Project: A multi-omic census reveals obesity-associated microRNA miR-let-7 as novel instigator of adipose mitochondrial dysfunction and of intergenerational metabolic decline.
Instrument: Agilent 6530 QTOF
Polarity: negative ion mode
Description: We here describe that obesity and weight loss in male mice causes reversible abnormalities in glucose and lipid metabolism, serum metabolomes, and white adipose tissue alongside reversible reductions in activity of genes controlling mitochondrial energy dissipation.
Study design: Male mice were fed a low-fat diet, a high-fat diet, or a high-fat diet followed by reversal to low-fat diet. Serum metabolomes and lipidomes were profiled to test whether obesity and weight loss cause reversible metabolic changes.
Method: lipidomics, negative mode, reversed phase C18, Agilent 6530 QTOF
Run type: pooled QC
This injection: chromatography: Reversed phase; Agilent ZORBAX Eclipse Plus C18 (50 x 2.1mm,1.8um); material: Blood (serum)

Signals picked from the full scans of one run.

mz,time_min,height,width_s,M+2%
622.005,10.97,1.2e3,78,-
288.027,10.97,2.7e3,5,-
287.994,10.97,2.6e3,5,-
160.058,10.97,1.4e3,8,-
337.225,10.97,1.1e3,3,-
171.135,10.98,1.1e3,29,-
629.017,10.98,1.1e3,23,-
335.034,10.99,2.6e3,129,-
253.032,10.99,1.9e3,11,-
423.133,10.99,1.6e3,7,-
234.978,10.99,1.3e3,17,-
465.018,10.99,1.2e3,8,-
581.031,11.00,1.5e3,10,-
146.976,11.00,1.1e3,9,-
768.998,11.01,1.1e3,36,-
284.991,11.01,1.1e3,8,-
447.030,11.01,2.3e3,12,-
908.994,11.02,1.1e3,23,-
379.086,11.02,1.1e3,8,-
299.147,11.03,1.6e3,7,-
301.009,11.03,1.5e3,41,-
1054.971,11.03,1.3e3,8,-
363.250,11.03,1.1e3,30,-
161.046,11.03,1.1e3,9,-
381.231,11.03,1.1e3,3,-
102.935,11.04,1.4e3,14,-
948.899,11.04,1.4e3,10,-
865.020,11.04,1.3e3,46,-
663.018,11.04,1.2e3,4,-
202.033,11.05,1.4e3,17,-
375.180,11.06,1.6e3,10,-
212.100,11.06,1.2e3,5,-
308.002,11.06,1.4e3,27,-
383.014,11.06,1.2e3,21,-
587.003,11.07,2.4e3,138,-
142.119,11.07,1.3e3,4,-
523.002,11.08,1.8e3,42,-
139.006,11.08,1.3e3,10,-
663.030,11.08,1.3e3,5,-
469.274,11.08,1.2e3,8,-
620.027,11.08,1.2e3,21,-
217.121,11.09,2.5e3,3,-
949.002,11.09,1.5e3,21,-
159.079,11.10,2.7e3,6,-
441.252,11.11,1.3e3,20,-
827.010,11.11,1.3e3,12,-
192.960,11.11,1.2e3,35,-
239.003,11.11,1.2e3,4,-
203.103,11.11,1.2e3,28,-
227.201,11.11,1.6e3,19,-
813.013,11.11,1.3e3,44,-
464.139,11.11,1.1e3,4,-
353.205,11.12,2.5e3,55,-
101.000,11.12,2.2e3,10,-
499.040,11.12,1.9e3,4,-
581.033,11.12,1.4e3,7,-
363.253,11.12,1.2e3,6,-
1053.901,11.12,1.2e3,6,-
256.237,11.13,2.5e3,65,-
179.058,11.13,1.9e3,62,-
397.227,11.13,1.7e3,30,-
489.290,11.13,1.6e3,21,-
423.140,11.13,1.4e3,4,-
367.010,11.13,1.1e3,4,-
474.402,11.13,1.1e3,20,-
297.153,11.14,1.1e3,2,-
874.028,11.14,1.1e3,62,-
381.228,11.15,1.6e3,22,-
238.998,11.15,1.6e3,13,-
440.993,11.15,1.6e3,4,-
401.140,11.15,1.2e3,4,-
547.022,11.15,1.1e3,4,-
382.132,11.15,1.1e3,13,-
447.028,11.16,2.6e3,14,-
279.233,11.16,3.1e3,55,-
299.147,11.16,1.7e3,3,-
171.099,11.16,1.5e3,6,-
401.134,11.16,1.3e3,26,-
160.060,11.16,1.1e3,7,-
376.102,11.17,2.6e3,103,-
367.358,11.17,1.6e3,27,-
381.236,11.17,1.4e3,6,-
352.215,11.18,1.7e3,45,-
253.031,11.18,1.7e3,3,-
363.249,11.18,1.7e3,5,-
241.218,11.18,1.6e3,41,-
284.268,11.18,1.5e3,32,-
687.006,11.18,1.5e3,14,-
294.182,11.18,1.4e3,19,-
337.232,11.19,2.2e3,17,-
364.979,11.19,2.1e3,33,-
134.048,11.19,1.6e3,67,-
441.255,11.19,1.6e3,49,-
339.203,11.19,1.4e3,4,-
375.182,11.19,1.4e3,4,-
335.220,11.19,1.3e3,17,-
377.093,11.19,1.2e3,22,-
319.231,11.20,2.5e3,40,-
227.203,11.20,1.9e3,36,-
529.016,11.20,1.5e3,15,-
553.032,11.20,1.3e3,7,-
309.176,11.21,3.2e3,62,-
253.035,11.21,1.8e3,5,-
520.907,11.21,1.7e3,4,-
181.071,11.21,1.3e3,18,-
325.185,11.21,2.6e3,32,-
711.016,11.21,1.2e3,29,-
367.005,11.21,1.1e3,2,-
203.031,11.22,1.8e3,41,-
339.199,11.22,1.7e3,12,-
469.199,11.22,1.6e3,5,-
403.118,11.22,1.5e3,10,-
130.945,11.22,1.4e3,86,-
171.097,11.22,1.3e3,3,-
469.284,11.22,1.2e3,9,-
311.170,11.23,3.0e3,44,-
282.253,11.23,2.4e3,35,-
474.403,11.23,1.6e3,21,-
195.086,11.23,1.2e3,8,-
581.393,11.23,1.1e3,135,-
375.179,11.24,1.9e3,48,-
269.247,11.24,1.6e3,6,-
581.027,11.24,1.4e3,8,-
456.024,11.24,1.2e3,27,-
422.998,11.24,1.1e3,16,-
359.186,11.24,1.1e3,17,-
560.993,11.25,1.5e3,48,-
170.012,11.25,1.2e3,8,-
261.135,11.25,1.1e3,2,-
299.147,11.25,1.5e3,5,-
341.111,11.26,2.2e3,101,-
447.020,11.26,2.1e3,5,-
423.139,11.26,1.5e3,13,-
363.252,11.26,1.4e3,28,-
415.307,11.26,1.3e3,122,-
421.158,11.27,2.4e3,52,-
307.030,11.27,1.9e3,10,-
139.006,11.27,1.2e3,4,-
471.027,11.27,1.2e3,3,-
292.201,11.27,1.2e3,9,-
656.887,11.28,1.3e3,10,-
274.965,11.28,1.3e3,38,-
306.218,11.28,1.1e3,13,-
159.078,11.29,2.4e3,3,-
297.084,11.29,1.8e3,25,-
469.206,11.29,1.7e3,20,-
403.123,11.29,1.3e3,5,-
373.201,11.29,1.2e3,12,-
378.101,11.29,1.1e3,12,-
520.968,11.30,2.3e3,41,-
297.247,11.30,1.2e3,5,-
385.001,11.30,1.1e3,30,-
745.006,11.30,1.3e3,2,-
365.265,11.30,1.1e3,26,-
171.136,11.30,1.1e3,29,-
271.088,11.30,1.1e3,6,-
365.031,11.31,2.5e3,32,-
101.004,11.31,2.1e3,4,-
146.970,11.31,1.1e3,6,-
340.125,11.32,1.5e3,33,-
181.071,11.32,1.4e3,2,-
686.997,11.33,1.4e3,4,-
225.025,11.34,2.0e3,12,-
859.011,11.34,1.4e3,112,-
663.015,11.34,1.3e3,4,-
339.201,11.34,1.2e3,5,-
297.151,11.35,1.5e3,23,-
225.998,11.35,1.4e3,34,-
643.219,11.35,1.1e3,31,-
553.037,11.35,1.4e3,5,-
635.029,11.35,1.4e3,17,-
219.006,11.35,1.3e3,3,-
827.001,11.35,1.3e3,20,-
233.030,11.35,1.3e3,6,-
285.024,11.35,1.2e3,5,-
234.977,11.35,1.1e3,19,-
288.015,11.36,2.7e3,8,-
792.862,11.36,1.5e3,20,-
529.013,11.36,1.3e3,6,-
469.280,11.36,1.2e3,4,-
605.003,11.37,1.8e3,119,-
948.977,11.38,1.3e3,7,-
554.009,11.38,1.3e3,42,-
961.041,11.39,1.7e3,25,-
930.984,11.39,1.3e3,75,-
356.967,11.40,1.7e3,118,-
808.979,11.40,1.1e3,35,-
581.038,11.40,1.8e3,8,-
814.994,11.40,1.2e3,17,-
422.994,11.40,1.1e3,17,-
101.018,11.41,2.0e3,21,-
373.205,11.41,1.1e3,4,-
138.025,11.41,1.1e3,10,-
553.028,11.42,1.5e3,16,-
171.097,11.42,1.5e3,12,-
848.984,11.42,1.4e3,84,-
303.004,11.42,1.2e3,9,-
221.000,11.43,1.9e3,43,-
478.990,11.43,1.7e3,108,-
299.148,11.43,1.4e3,5,-
238.998,11.43,1.4e3,8,-
909.001,11.43,1.3e3,24,-
240.980,11.44,1.9e3,32,-
554.013,11.44,1.2e3,8,-
358.998,11.45,2.2e3,63,-
155.006,11.45,2.7e3,7,-
159.079,11.45,2.5e3,5,-
179.056,11.45,1.8e3,4,-
382.133,11.45,1.2e3,13,-
745.017,11.45,1.2e3,7,-
337.228,11.46,1.7e3,13,-
469.199,11.46,1.6e3,4,-
827.014,11.46,1.2e3,4,-
276.994,11.47,2.5e3,35,-
551.219,11.47,1.2e3,3,-
381.228,11.47,1.2e3,21,-
339.198,11.47,1.2e3,3,-
181.069,11.48,1.3e3,11,-
212.099,11.48,1.2e3,13,-
179.062,11.49,1.5e3,10,-
241.096,11.49,1.1e3,9,-
529.021,11.50,1.4e3,7,-
233.031,11.50,1.1e3,6,-
955.026,11.50,2.0e3,68,-
325.182,11.50,1.6e3,3,-
225.997,11.52,1.5e3,6,-
745.006,11.52,1.2e3,7,-
1030.997,11.53,1.2e3,67,-
192.961,11.53,1.1e3,21,-
297.084,11.54,1.5e3,18,-
769.005,11.54,1.2e3,8,-
888.999,11.54,1.1e3,29,-
225.028,11.54,1.9e3,11,-
613.005,11.55,2.6e3,233,-
325.185,11.55,1.8e3,25,-
449.011,11.55,1.8e3,16,-
239.003,11.55,1.3e3,4,-
396.985,11.55,1.2e3,8,-
303.000,11.55,1.2e3,6,-
146.973,11.55,1.1e3,9,-
101.000,11.56,2.2e3,6,-
687.006,11.57,1.5e3,22,-
423.138,11.57,1.4e3,8,-
171.099,11.57,1.1e3,5,-
169.061,11.57,1.1e3,10,-
379.094,11.57,1.1e3,7,-
283.033,11.58,3.3e3,17,-
159.079,11.58,2.5e3,10,-
401.139,11.58,1.3e3,9,-
693.010,11.58,1.1e3,6,-
353.203,11.59,1.9e3,4,-
465.016,11.59,1.5e3,33,-
195.084,11.59,1.2e3,10,-
859.018,11.59,1.1e3,5,-
169.065,11.59,1.1e3,3,-
531.010,11.59,1.7e3,11,-
238.998,11.60,1.4e3,3,-
142.117,11.60,1.3e3,11,-
160.061,11.60,1.2e3,7,-
359.186,11.60,1.1e3,31,-
523.007,11.61,1.6e3,6,-
233.030,11.61,1.3e3,4,-
364.979,11.62,2.2e3,14,-
101.019,11.62,1.9e3,8,-
253.035,11.62,1.8e3,4,-
611.013,11.62,1.5e3,51,-
303.004,11.62,1.2e3,5,-
958.977,11.62,1.2e3,59,-
382.138,11.62,1.2e3,5,-
396.992,11.62,1.1e3,5,-
297.087,11.63,1.6e3,6,-
487.305,11.63,1.6e3,89,-
551.220,11.63,1.5e3,14,-
581.031,11.63,1.4e3,5,-
285.024,11.63,1.2e3,3,-
531.469,11.64,1.7e3,76,-
389.294,11.64,1.4e3,8,-
261.136,11.64,1.2e3,41,-
155.029,11.64,1.8e3,10,-
423.130,11.64,1.5e3,6,-
949.001,11.64,1.3e3,17,-
990.990,11.64,1.1e3,11,-
447.031,11.65,2.9e3,20,-
531.003,11.65,1.8e3,11,-
130.947,11.65,1.2e3,17,-
456.023,11.65,1.1e3,9,-
381.166,11.66,1.3e3,8,-
529.022,11.67,1.6e3,4,-
663.029,11.67,1.6e3,19,-
225.023,11.69,2.2e3,9,-
198.977,11.69,2.1e3,103,-
769.003,11.69,1.1e3,2,-
695.008,11.69,2.1e3,148,-
340.124,11.70,1.5e3,27,-
139.009,11.71,1.3e3,9,-
890.980,11.71,1.1e3,34,-
219.008,11.72,1.6e3,25,-
203.033,11.73,1.6e3,8,-
181.070,11.73,1.5e3,3,-
469.270,11.73,1.3e3,5,-
895.010,11.73,1.1e3,10,-
469.205,11.74,1.8e3,2,-
446.981,11.74,1.8e3,3,-
1037.012,11.74,1.7e3,104,-
422.993,11.74,1.2e3,2,-
447.034,11.74,2.7e3,3,-
693.002,11.74,1.4e3,8,-
171.097,11.74,1.2e3,6,-
656.887,11.74,1.1e3,12,-
233.031,11.75,1.7e3,9,-
301.010,11.75,1.7e3,34,-
792.861,11.75,1.6e3,10,-
303.002,11.76,1.6e3,21,-
769.000,11.77,1.2e3,16,-
808.980,11.77,1.1e3,45,-
523.003,11.78,1.8e3,9,-
766.983,11.78,1.6e3,111,-
717.032,11.78,1.4e3,28,-
212.099,11.78,1.2e3,13,-
160.062,11.78,1.1e3,4,-
288.017,11.79,3.0e3,22,-
159.080,11.79,2.5e3,4,-
217.125,11.79,2.3e3,5,-
155.028,11.79,1.7e3,5,-
308.002,11.79,1.5e3,33,-
421.161,11.79,1.5e3,8,-
337.234,11.79,1.3e3,14,-
693.021,11.79,1.1e3,7,-
337.229,11.79,1.4e3,9,-
385.000,11.79,1.2e3,3,-
739.014,11.79,1.1e3,36,-
456.999,11.80,2.8e3,74,-
449.006,11.80,1.8e3,8,-
547.016,11.80,1.4e3,53,-
142.119,11.80,1.3e3,11,-
274.965,11.80,1.2e3,11,-
997.010,11.80,1.2e3,44,-
155.080,11.80,1.1e3,6,-
365.031,11.81,2.8e3,22,-
551.215,11.81,1.5e3,9,-
156.029,11.81,1.1e3,30,-
520.969,11.82,2.2e3,59,-
101.019,11.82,1.8e3,2,-
422.131,11.83,3.0e3,83,-
635.033,11.83,1.5e3,25,-
471.032,11.83,1.8e3,30,-
181.071,11.83,1.2e3,4,-
297.084,11.84,1.6e3,23,-
745.019,11.84,1.5e3,43,-
465.018,11.84,1.4e3,19,-
383.014,11.84,1.3e3,69,-
270.092,11.84,1.1e3,17,-
389.030,11.85,2.5e3,58,-
253.033,11.85,2.4e3,59,-
505.000,11.85,2.3e3,193,-
225.023,11.85,2.0e3,10,-
221.001,11.85,1.7e3,23,-
403.122,11.85,1.3e3,12,-
422.998,11.85,1.3e3,25,-
447.024,11.86,2.8e3,6,-
441.004,11.86,1.9e3,5,-
531.009,11.86,1.8e3,28,-
483.138,11.86,1.1e3,40,-
454.119,11.87,1.2e3,48,-
775.014,11.87,1.1e3,33,-
174.003,11.88,1.3e3,49,-
203.028,11.88,1.6e3,3,-
381.225,11.88,1.3e3,18,-
629.024,11.88,1.2e3,6,-
179.060,11.89,1.7e3,37,-
478.991,11.89,1.5e3,135,-
239.002,11.89,1.4e3,24,-
611.015,11.89,1.4e3,4,-
401.134,11.89,1.3e3,9,-
382.133,11.90,1.4e3,17,-
469.271,11.90,1.3e3,3,-
139.011,11.90,1.2e3,3,-
581.035,11.91,1.9e3,31,-
511.018,11.91,1.7e3,86,-
274.965,11.91,1.2e3,33,-
547.019,11.91,1.2e3,22,-
769.008,11.91,1.1e3,6,-
529.009,11.92,1.7e3,7,-
410.317,11.92,1.1e3,2,-
421.162,11.93,1.3e3,5,-
874.029,11.93,1.2e3,40,-
483.135,11.93,1.2e3,5,-
469.282,11.94,1.3e3,4,-
376.106,11.94,1.3e3,3,-
202.036,11.94,1.2e3,3,-
554.012,11.95,1.7e3,44,-
271.089,11.95,1.4e3,19,-
612.311,11.96,1.1e3,5,-
441.000,11.97,2.0e3,34,-
155.029,11.97,1.9e3,7,-
486.985,11.97,1.2e3,7,-
219.006,11.98,1.5e3,9,-
169.062,11.98,1.3e3,11,-
827.001,11.98,1.3e3,15,-
225.026,11.98,2.0e3,7,-
